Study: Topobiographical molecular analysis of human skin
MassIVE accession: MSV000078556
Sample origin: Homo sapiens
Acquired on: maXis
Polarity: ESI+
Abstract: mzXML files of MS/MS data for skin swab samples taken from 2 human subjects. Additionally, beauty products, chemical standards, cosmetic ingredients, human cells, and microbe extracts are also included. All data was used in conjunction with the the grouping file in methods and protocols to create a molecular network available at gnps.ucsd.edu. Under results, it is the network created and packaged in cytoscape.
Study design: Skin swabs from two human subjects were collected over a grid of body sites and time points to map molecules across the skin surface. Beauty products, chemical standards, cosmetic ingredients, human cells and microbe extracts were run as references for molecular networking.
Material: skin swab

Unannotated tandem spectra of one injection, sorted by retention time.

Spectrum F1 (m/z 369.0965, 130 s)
mass/charge	relative abundance
98.0326	58
101.0535	40
105.0312	52
129.0507	40
150.9759	48
153.9660	44
171.0986	100
179.1019	40
183.1394	46
185.0817	42
187.0751	50
188.1398	40
189.1584	40
201.0098	46
204.0277	40
213.1236	40
215.0580	46
245.1151	56
267.1606	46
268.0713	44
287.1928	40
294.0902	52
306.1793	48
312.1009	44
331.1784	44
349.2893	46
366.1326	85
367.1369	63
367.2001	42

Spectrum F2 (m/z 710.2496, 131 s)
mass/charge	relative abundance
138.0304	4
151.0443	5
153.0525	3
154.0647	5
155.0657	4
167.0665	5
170.0556	4
185.0780	26
225.0436	4
251.0995	4
257.0860	5
313.0394	4
338.0154	4
344.1473	4
347.1256	8
348.1421	5
355.0050	4
364.1169	5
364.9292	4
365.1337	100
366.1369	28
367.1395	5
368.1419	4
368.2562	4
369.1149	7
370.0515	5
387.1257	4
395.1258	4
396.1355	4
401.1172	4
534.0471	4
553.1036	2
561.1125	5

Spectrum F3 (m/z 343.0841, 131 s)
mass/charge	relative abundance
105.0320	48
106.0342	3
110.0345	6
120.9758	4
125.0618	3
127.0372	4
139.0460	5
140.0488	4
141.0506	4
153.0535	7
163.0729	100
164.0768	12
167.0280	4
169.0485	5
181.0448	7
182.0540	5
185.0794	15
193.0529	5
203.0322	4
207.0720	4
223.9949	3
225.0808	3
235.0148	4
243.0030	5
247.0081	3
260.0560	4
265.0525	4
268.0698	5
310.0950	4
325.0920	4
327.0415	4
327.0702	4
341.1442	4
341.1993	6
341.2652	4

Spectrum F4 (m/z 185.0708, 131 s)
mass/charge	relative abundance
93.0733	8
95.0168	6
97.0630	8
97.0998	7
97.9660	29
100.9356	6
109.0244	6
110.0350	8
111.0410	14
112.9546	6
118.9636	7
123.0431	12
125.0581	24
126.0572	6
127.0954	6
139.1069	6
141.0387	6
141.0883	15
141.9555	18
143.1004	8
143.9578	8
149.0594	11
149.0909	7
151.0686	12
153.0201	8
153.0519	100
154.0600	35
155.0622	10
156.9579	6
159.9675	8
165.0910	6
167.1050	8
170.0532	14
176.0999	8
183.0936	10
183.1369	12

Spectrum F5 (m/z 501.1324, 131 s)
mass/charge	relative abundance
97.0273	34
149.0600	34
153.0176	34
177.0880	31
185.0754	70
185.1033	39
199.0321	44
209.0376	36
211.0042	34
214.1347	33
233.0849	38
235.0666	31
241.1398	26
242.0988	36
251.0364	38
251.0931	39
276.9984	49
281.1358	33
282.0341	31
283.1416	31
320.8615	33
320.9113	31
337.0977	31
338.1081	43
350.0699	36
382.1852	34
410.1505	43
418.1209	36
472.1484	31
480.0175	36
498.1405	100

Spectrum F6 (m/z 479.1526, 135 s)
mass/charge	relative abundance
110.0329	8
115.0373	8
125.0561	9
133.0473	14
136.0509	11
139.0739	7
152.0444	9
153.0521	16
166.0607	12
167.0693	13
170.0519	8
178.0590	19
179.0322	10
182.0538	35
185.0779	68
186.0779	7
192.0775	7
193.0471	6
194.0549	28
197.0792	22
209.0795	100
210.0802	7
211.0590	7
219.0631	8
227.0891	97
228.0914	22
251.0881	29
263.0895	21
264.0956	9
275.0911	9
281.0995	72
282.1014	16
299.1096	20
311.1087	16
312.1150	7
317.1209	10

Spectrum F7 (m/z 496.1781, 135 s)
mass/charge	relative abundance
110.0338	10
125.0578	16
133.0483	17
153.0527	31
154.0578	21
170.0540	9
178.0593	7
179.0341	5
185.0792	100
186.0816	9
194.0548	11
197.0798	6
209.0787	46
219.1032	5
223.0918	6
227.0889	30
228.0950	6
229.0923	6
241.0389	5
251.0915	5
263.0858	6
281.0984	45
282.1017	5
298.0311	7
299.1104	15
300.1145	6
311.1092	8
317.1205	18
318.1252	5
337.1063	6
347.1336	12
351.1009	6
406.1042	6
432.1292	7
453.1309	12
453.6515	5

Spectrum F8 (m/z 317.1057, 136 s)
mass/charge	relative abundance
105.0323	46
106.0354	16
107.0477	7
115.0540	6
118.0416	6
119.0460	9
125.0550	6
127.0371	7
133.0494	6
136.0543	7
149.0577	100
150.0611	32
153.0544	6
159.0421	6
167.0637	7
171.0992	9
177.0872	28
178.0933	7
179.0699	6
185.0925	8
193.0506	7
194.0533	10
196.0756	8
197.0789	16
201.0398	7
209.0788	18
219.0696	9
227.0869	12
229.0699	7
241.1469	7
249.0526	7
263.0891	10
265.1449	7
281.0996	7
282.1060	7
315.0898	7

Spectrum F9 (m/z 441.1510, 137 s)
mass/charge	relative abundance
125.0551	53
139.0422	60
175.1408	50
200.0572	50
225.1061	100
247.1705	58
259.1390	50
267.1117	74
268.0744	50
286.1122	50
297.0981	68
325.0489	58
327.1168	53
334.1009	50
342.1179	68
342.1473	63
343.0857	63
355.0611	50
363.1234	55
367.1961	53
375.0439	60
399.0769	50
401.2325	55
439.1947	92

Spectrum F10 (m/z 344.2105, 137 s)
mass/charge	relative abundance
95.0458	4
98.9777	4
105.0325	65
106.0339	5
132.0514	4
133.0832	13
150.0635	5
152.0526	4
153.0460	5
158.9945	4
162.8380	4
163.0735	100
164.0750	15
167.0998	4
170.0036	4
171.0655	4
171.0941	4
177.1110	7
191.0250	4
220.9907	5
221.1361	4
267.0988	4
279.0736	5
283.1726	5
288.0896	4
289.0454	5
292.0955	4
293.1345	4
297.0581	5
299.0856	4
303.3020	4
307.2725	4
309.2168	6
327.0794	5
327.1982	16
328.1953	5

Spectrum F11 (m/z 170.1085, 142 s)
mass/charge	relative abundance
93.0596	3
93.1040	4
95.0808	3
107.0848	3
108.0787	3
109.0627	3
109.0960	3
110.0595	3
110.0960	3
111.0798	3
112.0436	3
112.0720	2
113.0789	3
117.0674	3
119.0483	3
122.0629	3
123.0789	3
124.1125	8
125.0596	3
127.0955	3
128.1058	9
134.0374	3
134.0949	7
135.0798	3
135.0960	4
140.0724	3
149.0400	3
150.0953	3
151.0356	3
151.0614	4
152.1046	100
152.1385	3
153.0881	6
153.1092	6
154.1041	3

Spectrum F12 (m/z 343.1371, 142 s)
mass/charge	relative abundance
105.0320	53
105.9767	5
106.0331	4
123.0481	5
131.0459	7
148.8289	4
163.0736	100
164.0766	20
165.0772	4
171.0942	4
171.9926	5
181.0468	4
182.0728	4
193.0765	4
221.0234	5
225.0257	5
225.1122	5
247.1144	4
263.0559	5
273.0453	4
281.1001	5
284.0713	5
302.0396	4
312.1290	6
327.0691	5
334.7482	5
341.2103	7
341.2529	4

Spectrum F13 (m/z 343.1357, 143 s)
mass/charge	relative abundance
105.0319	64
106.0350	7
119.0482	4
163.0724	100
163.1071	4
164.0768	31
165.0527	4
165.0759	3
186.1218	5
189.0408	4
196.0033	5
197.0457	4
202.0418	4
215.0230	4
217.0782	7
218.1039	5
237.1195	5
241.0914	5
243.1394	5
251.1121	8
253.1135	4
271.0940	4
273.0354	5
283.0200	9
286.7953	5
299.1303	4
307.1123	4
313.0710	6
319.0692	4
341.0817	4

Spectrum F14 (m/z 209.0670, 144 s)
mass/charge	relative abundance
91.0551	30
95.0842	43
96.0896	29
105.0292	45
105.0658	49
109.0980	29
111.1154	36
113.0592	29
121.0939	29
123.0786	43
131.0504	31
132.0538	31
133.0265	29
133.1022	27
135.1145	29
147.1168	56
149.0206	30
149.0563	100
149.0930	92
151.0710	32
153.0626	30
161.1301	44
162.1386	32
163.1081	35
165.1268	27
167.1037	45
167.1414	27
171.0656	29
175.0357	51
175.1541	33
179.0665	30
179.1444	29
183.0372	33
207.0640	30
207.0959	71
207.1382	48

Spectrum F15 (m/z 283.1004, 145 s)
mass/charge	relative abundance
105.0658	13
108.9693	13
118.0396	16
122.0673	13
123.1151	16
125.0640	15
125.0996	14
127.0395	16
135.1122	13
143.0029	17
146.0720	15
149.0934	23
149.1283	15
150.0977	15
153.1234	20
159.0297	14
167.0691	14
177.1243	25
185.9944	14
206.0205	13
207.1349	15
209.1121	25
222.0354	16
227.0553	23
239.1045	15
243.9896	13
245.0642	15
247.2374	16
249.1062	16
260.9353	18
261.0638	13
264.0016	15
265.1387	33
266.0958	18
266.2807	13
281.1327	100

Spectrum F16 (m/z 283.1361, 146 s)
mass/charge	relative abundance
95.0827	38
105.0312	38
107.0827	33
111.0400	39
115.0711	33
139.1093	33
151.0345	56
153.0890	31
163.0335	33
171.9788	64
174.0612	33
197.0178	41
203.1059	34
205.1966	34
207.0892	38
207.1378	46
213.9196	34
217.0834	36
219.2070	34
221.1151	38
221.1564	34
227.0508	28
228.0270	31
247.1332	80
249.1597	33
258.0114	31
263.1302	38
265.1432	100
266.0991	57
266.1348	31
268.0714	33
281.0945	39
281.1362	89

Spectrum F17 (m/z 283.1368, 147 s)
mass/charge	relative abundance
97.0645	31
105.0352	25
108.0518	26
109.0964	25
119.0873	29
121.1005	25
125.0996	30
133.0334	30
136.1147	25
139.1468	27
143.0668	31
161.0266	37
163.1426	26
167.1384	30
168.1475	32
177.1648	30
190.0180	26
190.0920	30
197.0038	29
205.1210	52
205.1823	26
209.1111	49
215.1922	27
219.1416	30
219.2160	31
221.0972	25
228.0570	26
236.9695	34
254.0521	27
263.1440	29
265.1412	66
266.1378	30
267.0501	31
278.0815	29
281.0981	39
281.1338	100

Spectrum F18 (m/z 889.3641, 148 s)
mass/charge	relative abundance
105.0678	5
106.0728	4
111.0399	4
120.0920	4
121.0635	5
133.0723	4
149.0965	4
154.8652	4
158.0708	5
159.1165	6
161.1476	4
169.0880	4
189.0860	7
193.0849	7
199.1067	8
211.1067	8
217.1210	14
229.1142	6
230.1333	6
235.1295	7
244.0733	4
247.1315	18
248.1336	10
257.0572	6
265.1402	100
266.1441	22
283.1492	16
297.0535	5
377.0564	5
443.1953	5
445.2066	35
446.0713	5
446.2067	12
447.2121	8
517.0286	4
549.1626	4

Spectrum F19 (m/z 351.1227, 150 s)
mass/charge	relative abundance
123.0401	82
151.0907	75
158.0809	100
193.0557	75
196.0200	75
209.0852	71
227.0493	79
233.1199	68
239.1075	68
242.9845	68
243.1735	86
244.0921	71
247.0988	79
260.1763	75
267.1638	75
280.9701	71
288.0999	79
289.0928	75
331.2110	89
333.0698	82
333.2932	75
348.1941	71
349.0962	68
349.1542	46
349.1946	79

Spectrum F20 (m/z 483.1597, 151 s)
mass/charge	relative abundance
95.0245	48
98.9738	43
107.0457	43
110.9771	48
158.1508	52
184.0697	52
185.0898	59
197.1517	52
217.1067	48
231.0783	43
234.0344	48
250.0766	45
251.0787	52
253.1388	43
255.0815	43
261.0989	50
267.0403	61
267.1523	84
269.0714	43
281.0500	55
281.1300	52
286.0349	48
290.0231	48
321.1287	55
374.1358	45
375.1093	66
379.6552	45
384.0453	48
407.1241	100
408.1236	55
410.1303	75
453.1748	48
480.6818	45
480.8847	45
481.1464	45
481.1809	57

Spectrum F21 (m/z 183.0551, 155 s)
mass/charge	relative abundance
91.0531	3
95.0467	11
97.0267	5
108.0187	4
110.0351	3
111.0776	2
118.9636	3
121.0995	2
123.0424	100
123.0775	3
124.0451	11
125.0206	3
125.0534	4
127.9733	2
140.0452	24
141.9568	3
150.0611	3
152.0392	3
152.0638	2
153.0508	5
155.0677	44
156.0708	4
159.9641	2
162.0549	2
165.0875	7
174.0296	2
174.9935	3
177.9701	2
181.0457	5

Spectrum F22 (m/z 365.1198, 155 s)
mass/charge	relative abundance
97.0233	7
109.0585	12
117.0651	6
121.0596	9
122.0694	6
132.0948	6
142.9101	6
144.9901	6
149.0555	17
150.0672	19
160.0642	6
164.0784	6
165.0016	7
165.0578	7
166.9970	7
169.0122	6
177.0921	6
183.0989	7
205.0370	8
219.0973	8
234.1222	100
235.1234	9
243.0992	8
250.1488	6
263.1364	7
274.1303	6
287.0781	6
291.9833	6
292.1056	6
307.1435	6
312.0796	8
318.1002	6
324.2321	6
325.1133	8
363.1562	5
363.2067	5

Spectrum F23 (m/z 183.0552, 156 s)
mass/charge	relative abundance
95.0474	31
96.0486	8
97.0527	7
97.9663	19
109.0336	11
109.0980	7
110.0366	7
113.9595	7
118.9398	9
121.0676	8
122.0321	10
122.9254	8
123.0426	100
124.0467	11
125.0229	16
125.0577	26
126.0241	7
136.0752	7
139.1107	9
140.0434	45
141.9543	11
151.0686	8
152.0256	7
153.0528	52
154.0609	19
155.0678	80
156.0749	12
159.9666	9
160.0768	10
163.1096	7
170.0550	36
172.0786	7
174.0533	8
176.0735	7
181.0452	7
181.0869	14

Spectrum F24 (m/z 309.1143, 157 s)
mass/charge	relative abundance
99.0806	29
109.0606	30
125.0595	32
141.0911	32
147.0829	30
154.0942	30
163.1198	41
185.1385	36
195.0663	30
201.1136	41
204.1413	32
219.0533	30
222.1124	30
223.0556	34
223.1205	34
229.1301	34
234.0846	55
236.0889	30
243.0619	36
246.1558	30
247.0237	33
248.1812	63
250.9514	30
251.0918	32
257.0349	34
268.0679	30
273.1633	41
275.0891	34
290.0197	33
292.1579	43
293.1401	42
295.0831	34
297.0913	32
298.0790	33
303.0666	32
307.1478	100

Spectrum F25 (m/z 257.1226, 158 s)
mass/charge	relative abundance
95.0478	48
101.0595	48
109.0606	64
111.0779	60
112.0815	52
114.9708	45
117.0566	52
127.0730	48
129.0890	50
131.0822	48
141.0883	52
142.0985	52
151.1102	50
155.0632	57
156.0923	52
170.0633	57
171.0745	76
177.1250	50
181.0858	98
187.1729	50
189.1419	55
194.0403	74
195.0960	52
199.0955	50
203.0377	60
207.1343	52
210.0205	48
211.0879	50
211.1284	60
221.1208	48
222.1538	52
223.0947	52
237.1225	100
238.1400	55
242.1711	79
251.0742	48

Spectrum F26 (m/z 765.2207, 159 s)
mass/charge	relative abundance
131.0435	62
169.0407	67
173.0582	54
187.0587	56
217.0832	51
241.0852	54
247.0330	51
255.0529	56
266.1043	87
268.1623	51
275.0858	56
277.0910	54
285.1344	51
297.0741	56
328.0812	51
340.1075	95
351.0899	56
425.1221	59
441.1499	92
446.6552	59
449.1377	51
453.1832	69
455.1492	56
460.1041	59
479.1815	56
493.1742	51
531.6466	64
545.0378	54
570.6564	51
586.2011	51
586.6826	100
587.6798	74
593.7102	54
616.3664	64
641.8723	59
656.7106	56

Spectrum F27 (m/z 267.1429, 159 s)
mass/charge	relative abundance
91.0532	3
101.0595	4
105.0319	5
115.0531	6
117.0690	4
128.0612	6
129.0663	6
131.0505	5
141.0682	4
144.0580	4
145.0625	6
159.0782	4
160.9912	3
161.0602	4
161.0921	5
170.0624	4
172.0499	3
173.0599	6
187.0757	12
189.0499	5
189.0877	3
190.0573	5
205.0828	6
207.0957	9
207.1305	4
217.0852	4
219.1002	13
228.0599	3
231.1008	7
231.1326	6
236.0949	3
249.1099	100
250.1139	18
251.1186	4
255.0847	3
265.1382	40

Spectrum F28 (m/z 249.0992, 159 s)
mass/charge	relative abundance
91.0570	22
115.0526	82
116.0591	24
117.0350	23
118.0727	20
128.0597	65
129.0665	58
130.0758	21
131.0446	24
131.0822	46
141.0706	54
142.0715	35
144.0520	22
145.0612	40
145.1099	31
155.0607	43
156.0558	44
157.0647	20
158.0683	44
159.0744	71
160.0466	22
160.0782	25
162.1056	22
172.0824	24
185.1303	23
187.0730	100
189.0901	51
190.0572	22
204.0764	49
216.0791	58
217.1281	27
218.0891	25
219.0971	37
221.1140	25
231.1015	99
232.0980	34

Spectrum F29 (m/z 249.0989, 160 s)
mass/charge	relative abundance
91.0532	18
105.0330	18
105.0691	25
115.0532	93
116.0581	33
123.0797	33
127.0531	19
128.0609	45
129.0709	17
141.0687	29
142.0715	18
144.0557	41
145.0617	37
147.0804	18
149.0570	32
157.0632	21
159.0778	81
160.0486	29
161.0571	22
173.0559	33
173.0973	18
181.0701	22
187.0735	100
188.0848	30
189.0863	44
190.1014	25
199.0692	37
203.0661	33
204.0720	54
205.0752	27
207.1009	18
219.1001	56
221.1163	49
231.0992	40
232.1070	18
238.0940	21

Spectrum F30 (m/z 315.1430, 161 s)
mass/charge	relative abundance
103.0660	4
105.0322	25
106.0347	7
107.0444	6
115.0526	5
117.0672	7
131.0458	4
133.0609	5
141.0765	4
149.0583	100
150.0609	8
151.0345	3
155.0805	4
161.0934	4
170.0685	4
177.0879	15
181.0494	4
189.0873	10
199.0694	4
211.0724	24
212.0782	4
219.0768	5
223.0728	4
225.0898	17
231.1017	4
237.0894	9
241.0857	6
249.1086	4
253.1218	5
261.1536	4
277.1162	4
279.1348	85
280.1362	16
297.1509	9
298.1467	7
313.1597	13

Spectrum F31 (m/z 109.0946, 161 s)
mass/charge	relative abundance
94.0734	34
99.0114	53
107.0859	100

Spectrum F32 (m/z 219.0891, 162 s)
mass/charge	relative abundance
83.0474	5
101.0585	58
102.0573	5
111.0417	82
112.0436	11
113.9605	6
121.1005	6
129.0536	49
130.0561	10
131.0550	4
145.0619	7
147.0643	5
148.0634	7
153.0471	5
155.1117	6
158.9218	5
162.0981	5
165.0846	12
169.0692	4
173.0580	5
173.0788	6
175.0023	4
176.0920	7
183.1005	16
185.0060	5
189.0861	17
190.0947	9
196.0478	6
197.1015	6
201.1098	100
202.1127	10
203.1115	9
209.0593	7
215.0201	5
217.1021	6

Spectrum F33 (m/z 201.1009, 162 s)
mass/charge	relative abundance
101.0597	24
107.0868	9
110.1033	10
110.9687	15
111.0424	100
112.0468	7
120.9911	11
123.0798	14
125.0262	10
129.0523	66
130.0600	11
131.0527	9
143.1038	11
147.0619	10
155.1053	11
160.0743	13
163.0005	11
165.0876	8
166.9945	11
172.1323	7
176.9796	13
177.9543	10
178.1028	11
181.0495	11
181.0829	11
183.0983	15
184.0985	9
185.0128	7
199.1286	17

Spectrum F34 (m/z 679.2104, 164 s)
mass/charge	relative abundance
111.0085	3
125.0974	4
131.0482	4
207.0663	5
219.9783	3
237.0798	3
251.0523	3
254.0507	4
268.0290	3
283.0912	3
293.1568	4
295.0594	4
326.0858	3
335.2104	4
337.1010	60
338.1064	12
339.1220	6
342.0262	4
362.1809	3
365.1331	100
366.1373	25
367.2056	5
389.1127	3
398.2515	5
405.0330	5
454.1278	3
456.2742	4
458.1064	4
460.0020	4
482.1284	3
490.0270	3
530.4924	3
539.1292	4
561.5790	4
676.2817	3
677.2318	3

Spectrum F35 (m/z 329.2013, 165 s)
mass/charge	relative abundance
78.0343	7
105.0302	18
117.0330	9
126.0621	9
128.1061	9
132.9760	7
137.0185	7
149.0570	100
151.0760	7
153.0669	8
155.1041	8
181.0602	12
181.1110	8
183.1341	7
193.1156	8
194.9942	8
203.1059	9
207.0647	9
208.0631	8
210.1589	9
218.0628	9
261.0658	10
270.2044	8
281.0935	8
283.0301	8
285.1144	8
291.1843	8
293.1091	8
299.1786	8
299.2199	8
300.0458	8
303.9951	9
306.0614	8
312.1852	14
327.1422	8
327.2070	16

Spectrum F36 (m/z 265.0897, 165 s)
mass/charge	relative abundance
93.0695	36
95.0827	29
103.0540	36
109.0628	30
122.0321	38
123.0798	36
140.9986	33
147.0395	33
165.7969	35
167.0820	29
167.1128	36
175.0252	53
175.0883	41
193.0308	30
195.0498	41
202.1012	32
205.0542	36
205.0799	29
205.1169	33
207.0062	33
207.0641	100
208.0684	32
209.0651	32
210.1532	32
211.1082	32
211.1602	29
231.1353	32
247.1301	29
248.0561	30
249.1062	29
249.1595	35
253.0503	33
263.0205	33
263.1223	74

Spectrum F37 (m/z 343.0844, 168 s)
mass/charge	relative abundance
97.0262	2
105.0322	12
109.0251	4
140.0451	5
145.0475	5
155.0704	6
163.0733	41
164.0770	7
181.0478	100
182.0507	13
199.0572	11
325.0893	14
326.0921	3

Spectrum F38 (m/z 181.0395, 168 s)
mass/charge	relative abundance
86.9830	19
95.0121	16
97.0234	16
97.9637	14
105.0670	17
108.0174	37
109.0218	12
110.0342	13
111.0421	15
113.9636	32
119.0843	19
121.0633	16
121.1005	26
123.0091	18
123.0423	17
125.0581	41
126.9812	16
137.0594	16
141.9848	17
145.0980	14
153.0515	100
155.9682	14
156.0328	17
159.9673	13
161.0963	13
165.1243	17
166.0735	21
171.0618	14

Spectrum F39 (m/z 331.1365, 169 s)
mass/charge	relative abundance
105.0323	21
115.0519	7
137.0564	10
138.0608	6
149.0573	100
150.0612	13
151.0408	8
151.0744	12
153.0653	6
159.9788	6
179.0328	6
181.0483	6
183.0991	6
187.0724	6
189.0905	21
193.0695	8
210.0575	6
211.9816	6
215.1835	6
221.0905	6
223.0692	11
223.9921	6
226.0529	6
227.1071	10
228.0721	6
248.1751	6
249.0896	7
250.1101	6
253.1159	8
255.1027	21
256.1038	8
269.0488	7
285.1092	8
287.1281	19
313.1454	10
314.1450	7

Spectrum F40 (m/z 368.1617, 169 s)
mass/charge	relative abundance
111.0086	5
120.0613	6
136.0479	6
148.0484	38
149.0564	27
151.1078	7
163.0767	7
163.9767	6
165.0630	5
179.1019	6
181.0460	18
182.0568	6
218.1258	20
219.1266	11
221.1210	6
225.1063	8
233.1503	6
236.1369	100
237.1415	22
240.0924	6
246.0935	5
270.9501	5
271.1236	5
277.2038	6
309.1611	5
313.1521	5
333.1715	6
335.1340	6
351.1972	5
365.1331	20
365.2066	6
366.1367	54
